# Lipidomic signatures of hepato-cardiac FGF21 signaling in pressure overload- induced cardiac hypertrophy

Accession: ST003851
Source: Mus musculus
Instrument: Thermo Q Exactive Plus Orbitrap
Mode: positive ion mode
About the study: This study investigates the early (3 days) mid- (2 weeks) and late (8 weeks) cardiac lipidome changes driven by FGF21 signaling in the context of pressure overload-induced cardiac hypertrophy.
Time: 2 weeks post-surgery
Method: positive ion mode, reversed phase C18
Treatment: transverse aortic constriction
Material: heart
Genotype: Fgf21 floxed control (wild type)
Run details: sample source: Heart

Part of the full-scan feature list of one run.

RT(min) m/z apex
9.68 171.149 5.5e5
9.68 1486.082 3.4e5
9.68 582.592 1.3e5
9.68 227.175 6.9e4
9.70 856.640 1.4e5
9.70 532.401 1.1e5
9.70 404.264 8.9e4
9.70 376.232 7.6e4
9.73 792.587 5.1e5
9.73 785.587 2.9e5
9.73 163.075 2.1e5
9.73 747.563 1.4e5
9.73 194.497 8.3e4
9.73 568.565 7.7e4
9.73 194.495 7.6e4
9.75 834.584 1.5e6
9.75 791.538 7.9e5
9.75 631.566 2.4e5
9.75 714.544 2.2e5
9.75 627.508 2.1e5
9.75 783.634 2.0e5
9.75 841.642 1.9e5
9.75 772.621 1.7e5
9.75 768.786 1.6e5
9.75 883.688 1.6e5
9.75 194.374 1.5e5
9.75 764.525 1.5e5
9.75 737.579 1.3e5
9.75 769.249 1.3e5
9.75 799.603 1.2e5
9.75 732.589 9.7e4
9.75 542.566 9.4e4
9.75 194.372 8.7e4
9.75 194.501 8.1e4
9.75 390.248 7.7e4
9.75 336.201 7.3e4
9.76 764.561 1.2e6
9.76 750.544 2.7e5
9.76 627.491 2.6e5
9.76 772.547 1.4e5
